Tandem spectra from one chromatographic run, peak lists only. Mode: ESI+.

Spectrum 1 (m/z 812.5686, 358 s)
m/z (Th),rel_int
627.5351,100
374.2696,1
341.3054,10

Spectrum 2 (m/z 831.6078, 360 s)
m/z (Th),rel_int
772.4877,12
744.5522,6
730.5357,5
648.4940,9
647.4880,5
627.5342,3
185.0753,10
184.0725,100

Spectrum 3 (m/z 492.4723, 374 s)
m/z (Th),rel_int
492.4771,100
475.2961,3
474.4670,6
462.4641,4
436.2314,1
419.2337,3
363.1716,3
307.1086,1
282.2808,4
264.2679,26
256.2655,1
254.2485,10
252.2686,3
251.0452,1
250.2498,1
236.2371,64
224.2360,7
82.0658,1

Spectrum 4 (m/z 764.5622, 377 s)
m/z (Th),rel_int
623.5049,100
579.5359,39
313.2740,1

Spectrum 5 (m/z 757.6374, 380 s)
m/z (Th),rel_int
756.1192,3
185.0758,6
184.0731,100
124.9998,2

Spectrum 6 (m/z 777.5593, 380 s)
m/z (Th),rel_int
775.0401,15
768.4943,6
738.4458,5
737.4462,17
666.2883,9
650.9337,12
650.4319,26
636.9167,10
636.5060,21
636.4155,22
592.5386,92
591.5347,7
576.5088,11
575.5042,52
549.4828,6
523.3220,5
509.3036,6
505.3467,13
504.3443,93
502.3289,11
490.2921,11
478.3258,16
477.3166,18
476.3145,100
476.2444,8
363.1794,5
349.1664,5
184.0717,20

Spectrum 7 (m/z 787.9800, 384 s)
m/z (Th),rel_int
785.4399,8
745.4866,21
745.4575,3
741.4498,2
665.5081,7
650.5186,3
647.5005,64
625.5124,9
621.4791,2
605.5217,5
603.5334,100
599.5026,3
577.5112,4
463.2193,2
339.2865,2
187.0798,7
186.0778,26
185.0768,32
184.0727,92
164.0085,4
123.1150,2
120.9660,6

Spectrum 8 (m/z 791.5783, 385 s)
m/z (Th),rel_int
650.5222,100
649.5193,10
606.5538,25
605.5494,3

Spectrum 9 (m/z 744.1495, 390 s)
m/z (Th),rel_int
603.5247,100
602.5209,21
601.5156,10
575.5035,2
184.0723,4

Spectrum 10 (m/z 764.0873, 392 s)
m/z (Th),rel_int
721.4781,18
641.5113,2
623.5015,43
601.5195,9
579.5347,100
340.2855,1
327.2867,1
164.0078,7

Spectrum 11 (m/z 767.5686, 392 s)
m/z (Th),rel_int
626.5236,100
625.5206,11
624.5101,1
340.2939,7
339.2903,8

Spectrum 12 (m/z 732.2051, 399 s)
m/z (Th),rel_int
591.5259,29
590.5231,5
589.5214,2
185.0752,3
184.0726,100
124.9992,1

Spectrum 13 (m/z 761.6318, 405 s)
m/z (Th),rel_int
759.1397,13
578.5223,2
523.3599,1
505.3485,1
497.3431,2
496.3399,2
185.0751,27
184.9572,9
184.7911,1
184.0729,100
125.0002,8
86.0980,4

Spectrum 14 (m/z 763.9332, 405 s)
m/z (Th),rel_int
761.5912,3
761.1461,2
187.0812,4
186.0779,29
185.0765,40
184.0735,100
125.0001,4

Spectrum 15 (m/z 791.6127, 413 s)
m/z (Th),rel_int
791.6149,100
788.9858,1
787.6050,5
748.4978,6
651.5339,32
650.5214,14
649.5126,1
628.5411,2
606.5527,8
605.5502,1
604.5397,1
603.5402,1
465.2383,1
341.3055,1
188.0806,1
187.0802,2
186.0771,7
185.0761,8
184.0733,15
164.0074,1
125.0014,1

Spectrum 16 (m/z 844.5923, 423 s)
m/z (Th),rel_int
844.5859,100
812.6160,5
786.5998,28
784.5050,2
703.5646,86
659.5948,14
417.3376,3
393.3324,1
361.2762,1
184.0731,13

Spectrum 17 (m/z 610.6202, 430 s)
m/z (Th),rel_int
610.6251,100
593.5205,2
575.4916,14
537.5352,49
534.5229,3
341.3034,1
340.2957,2
339.2828,4
338.2752,7
337.2689,3
312.2757,2
312.2614,2
311.2888,2
311.2714,1
311.2510,2
310.2464,1
299.3066,5
298.3656,1
283.2631,7
282.2804,15
281.2932,12
264.2329,1
109.1022,2
95.0876,1
74.0972,26
59.0624,20

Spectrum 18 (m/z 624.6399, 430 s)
m/z (Th),rel_int
624.6414,100
537.5344,15
299.3058,2
283.2659,1
282.2793,2
281.2945,2
88.1126,39

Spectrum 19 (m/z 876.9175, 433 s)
m/z (Th),rel_int
876.9240,100
537.5356,11
340.3942,89
339.3078,1

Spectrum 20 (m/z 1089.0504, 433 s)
m/z (Th),rel_int
1089.0649,40
794.6184,4
793.6003,1
559.5144,1
552.5412,17
537.5364,100
537.3967,10
534.5222,26
299.3040,10
282.2787,4
281.2946,5

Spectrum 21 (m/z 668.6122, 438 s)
m/z (Th),rel_int
668.6171,100
666.4518,1
492.3451,1
382.3434,1
339.2865,1
311.2931,12
309.2640,1
283.2632,17

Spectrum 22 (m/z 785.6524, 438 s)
m/z (Th),rel_int
785.6437,100
783.1105,2
783.0513,1
767.6443,3
726.5114,26
725.5092,3
644.5674,2
602.5201,15
601.5170,2
580.5372,6
579.5355,2
184.0728,71
146.9810,4
124.9991,1

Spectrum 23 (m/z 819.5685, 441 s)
m/z (Th),rel_int
819.5793,100
817.4651,4
814.6344,6
787.6201,2
776.5331,3
760.5586,2
760.5259,1
759.5074,8
716.4644,1
678.5562,7
678.4933,1
678.4603,1
656.5703,1
636.5768,1
636.5582,2
636.5338,1
634.5821,2
630.5482,3
605.5540,1
528.3503,4
506.3543,3
504.3439,4
478.3329,3
186.0779,1
185.0755,1
184.0733,15
165.0125,1
164.0102,1

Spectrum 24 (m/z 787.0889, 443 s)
m/z (Th),rel_int
785.0723,2
606.5554,2
605.5519,2
185.0759,9
184.0730,100
124.9993,2

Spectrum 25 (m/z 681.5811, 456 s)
m/z (Th),rel_int
681.5826,8
664.4579,100
663.4548,3
662.3209,1
608.3955,49
607.3925,8
552.3326,31
551.3296,12
496.2704,24
495.2672,11
440.2079,6
439.2039,4
384.1447,1
383.1412,1

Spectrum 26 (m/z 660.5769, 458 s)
m/z (Th),rel_int
643.5314,37
625.5205,26
559.5164,4
495.2666,2
439.2041,3
383.1416,3
363.2880,3
361.2748,19
339.2903,100
338.2079,1
337.2757,10
289.2523,1
287.2376,17
271.2432,2
269.2266,10
265.2538,2
245.2267,2
203.1798,7
189.1632,2
185.1323,1
175.1507,1
173.1327,1
171.1153,2
161.1334,1
135.1179,2
133.1011,2
131.0851,1
121.1002,2

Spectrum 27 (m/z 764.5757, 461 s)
m/z (Th),rel_int
663.4583,52
641.5078,15
607.3907,15
579.5339,74
551.3259,13
495.2606,10
186.0770,12
185.0749,27
184.0722,100
102.1285,63

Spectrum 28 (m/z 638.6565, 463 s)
m/z (Th),rel_int
638.6562,100
621.5359,17
620.6003,2
603.5256,74
602.5217,2
601.5196,2
565.5668,37
537.5341,4
367.3137,2
366.3103,3
341.2952,21
340.2934,25
339.2860,21
338.2773,14
337.2739,7
327.3344,2
313.2627,2
312.2603,3
311.2948,4
311.2614,2
310.3089,2
309.3264,3
299.3057,3
283.2633,4
282.2798,3
281.2957,2
102.1278,2
74.0974,15

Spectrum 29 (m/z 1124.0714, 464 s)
m/z (Th),rel_int
1124.0795,100
587.5494,88
585.6656,1
559.5179,74

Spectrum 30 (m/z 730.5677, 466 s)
m/z (Th),rel_int
730.5770,100
712.5806,2
602.3658,1
589.5599,4
589.5116,1
588.5415,1
587.5469,1
462.2925,3
427.3300,1
420.3261,5
392.2910,15
339.2892,36
311.2875,1
311.2579,9
307.3020,1
294.3146,1
265.2696,1
184.0724,7
135.1238,1
83.0891,1

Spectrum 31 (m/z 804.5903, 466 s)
m/z (Th),rel_int
804.5983,100
802.0529,2
745.4813,1
663.5891,6
624.6060,1
619.5538,3
420.3242,21
385.2740,31
186.0750,2
185.0768,10
184.0728,29

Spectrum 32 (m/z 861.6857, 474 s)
m/z (Th),rel_int
861.6838,100
802.6096,20
678.6177,12
678.5519,1

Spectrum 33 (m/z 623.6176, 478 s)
m/z (Th),rel_int
623.6211,100
605.5793,2
605.5446,2
577.5234,4
565.5665,6
465.3785,1
339.2905,7
327.3321,1
313.2750,12
310.3098,1
299.2988,1
265.2515,1
257.2502,1
239.2386,1
123.1154,1
59.0625,19

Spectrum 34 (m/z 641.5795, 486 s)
m/z (Th),rel_int
641.5737,39
628.5643,1
624.5562,4
606.5455,100
605.5449,4
604.5382,5
342.2982,9
341.2963,19
340.2935,16
339.2909,6
314.2784,1
262.2558,1

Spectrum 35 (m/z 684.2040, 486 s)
m/z (Th),rel_int
684.2063,100
682.5393,1
682.0361,1
667.4675,1
537.4839,1
489.0566,1
475.0007,1
429.0889,26
400.9833,2
398.3703,4
397.3705,2
359.0282,3
355.0688,11
345.1741,1
341.0167,17
324.9886,1
299.0586,1
295.1038,3
285.0143,1
281.0511,3
269.2245,1
266.9977,1
225.0396,1
223.0665,1
221.0843,4
207.0292,2
147.0651,1
73.0488,1

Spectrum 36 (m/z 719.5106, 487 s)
m/z (Th),rel_int
719.5182,100
717.1961,1
659.4942,71
604.5378,1
603.4598,3
599.4717,3
588.5411,1
578.5196,3
437.2598,1
403.2541,1
395.2484,2
377.2376,6
365.2426,1
347.2279,3
339.2213,14
321.2108,41
321.1494,1
184.0724,1

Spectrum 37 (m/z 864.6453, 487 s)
m/z (Th),rel_int
864.6504,100
805.6310,6
805.5729,11
791.6157,1
782.5684,1
781.6479,1
681.6371,3
681.5812,7
667.6261,1
659.5994,2
146.9814,1

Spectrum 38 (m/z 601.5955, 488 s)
m/z (Th),rel_int
599.6288,7
584.5402,8
584.4614,3
566.5242,100
494.5646,8
342.3105,5
339.2880,4
328.2941,20
327.2878,17
319.2690,3
314.2771,23
313.2738,26
300.2666,6
299.2547,4

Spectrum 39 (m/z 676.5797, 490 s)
m/z (Th),rel_int
676.5869,100
674.4554,1
668.5933,9
659.5601,43
658.6521,26
658.6077,2
641.5515,81
640.6381,3
403.3195,2
391.3179,6
377.3047,13
363.2872,3
355.3241,2
353.3034,8
339.2891,27
329.2889,3
325.2771,4
313.2744,6
310.3142,2
309.2752,3
303.2674,6
292.3006,1
289.2501,2
285.2575,5
265.2482,1
135.1179,2
133.1025,2
121.1024,4

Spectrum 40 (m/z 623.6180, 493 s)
m/z (Th),rel_int
623.6173,100
621.6450,1
615.5748,35
605.6061,32
605.5445,1
587.5933,2
565.5632,2
309.3303,1
274.2771,1
257.2684,1
256.2609,2
239.2575,1
238.2572,1
59.0627,7

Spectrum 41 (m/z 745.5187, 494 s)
m/z (Th),rel_int
743.1792,3
743.1487,3
685.5096,100
625.4886,3
604.5385,35
603.5273,3
587.5510,2
403.2520,13
373.2414,6
365.2372,10
347.2256,52
345.2104,4
339.2198,4
321.2108,16
319.1935,3

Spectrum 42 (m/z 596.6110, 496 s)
m/z (Th),rel_int
596.6042,100
594.6788,1
579.5840,1
578.5867,7
560.5757,1
537.5374,1
357.3647,1
340.3543,1
330.3475,2
329.3434,5
328.3394,5
327.3366,2
313.3184,5
312.3170,13
311.3147,13
310.3218,9
309.3263,2
302.3063,1
284.2934,2
283.2823,1
282.2778,1
266.2828,1

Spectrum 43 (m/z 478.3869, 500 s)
m/z (Th),rel_int
478.3868,74
436.8231,27
428.3284,21
427.8284,79
427.3388,16
426.4421,2
424.4861,26
418.8237,14
338.3816,4
264.2706,5
256.3129,2
184.0733,6
162.9545,4
162.9446,8
88.1120,100

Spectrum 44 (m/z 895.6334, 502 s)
m/z (Th),rel_int
895.6466,100
892.7557,1
863.7014,2
837.6834,78
836.5599,1
835.6797,1
810.6015,3
804.6329,3
778.6066,25
680.6268,2
654.6136,10
617.6036,1
617.5767,1
616.5861,1
185.0765,1
184.0722,13

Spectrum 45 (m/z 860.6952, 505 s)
m/z (Th),rel_int
860.6963,100
837.6774,6
801.5719,1
801.5410,2
800.6479,1
800.5521,2
778.6047,8
757.5702,1
677.5438,1
654.6093,8
578.2784,1
184.0724,1
146.9835,1

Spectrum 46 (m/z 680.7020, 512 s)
m/z (Th),rel_int
680.7044,100
671.6255,1
671.5604,7
663.4545,11
662.6791,2
645.5710,1
607.3927,3
603.5322,1
593.6006,8
575.5053,5
551.3354,3
495.2664,2
439.2032,1
409.3324,7
383.3140,1
381.2997,7
355.2852,1
327.3384,1
310.3112,1
309.3325,1
88.1126,22

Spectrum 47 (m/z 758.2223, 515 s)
m/z (Th),rel_int
758.2245,100
755.7864,1
741.1964,1
503.1089,13
475.0045,1
429.0893,10
415.0387,6
359.0291,1
355.0706,6
341.0189,7
326.9666,1
299.0621,4
295.1033,1
281.0516,16
266.9994,1
239.0943,1
225.0445,1
221.0844,4
207.0321,1
184.0731,4
149.0447,1
147.0654,1

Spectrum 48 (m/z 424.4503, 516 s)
m/z (Th),rel_int
424.4514,100
407.2602,3
366.1093,3
341.2344,4
323.2252,3
282.3116,5
239.1443,4
204.1824,1
58.0689,4

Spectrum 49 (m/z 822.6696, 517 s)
m/z (Th),rel_int
822.6787,100
805.6948,1
805.6507,1
787.6973,1
773.6287,6
763.6412,1
697.6033,1
697.5744,4
681.5772,1
603.5361,17
575.5003,1
551.4379,1
523.3997,38
491.3737,1
265.2515,1
184.0721,5

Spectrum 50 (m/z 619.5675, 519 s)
m/z (Th),rel_int
619.5652,100
617.6536,1
601.6102,4
589.6231,1
560.9399,1
559.9503,2
542.9277,1
525.9027,3
363.3679,1
293.2820,1
282.2770,1
279.2892,2
278.2845,2
268.2651,1
265.2745,7
264.2683,9
253.2731,2
251.2573,1
250.2563,2
151.1482,1
95.0844,1

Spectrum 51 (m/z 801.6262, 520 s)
m/z (Th),rel_int
801.6209,100
799.1053,1
741.5492,1
545.3790,1
523.6010,28
522.5990,15
225.1130,1
184.0728,6

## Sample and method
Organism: Homo sapiens
Treatment: oleic acid
Genotype: GCKR P446L variant overexpression
Material: cells
Method: QTOF positive mode
Dose: 200 uM
Medium: delipidated serum DMEM
Time: 24 h
Strain: Huh7 Lok cell line
Data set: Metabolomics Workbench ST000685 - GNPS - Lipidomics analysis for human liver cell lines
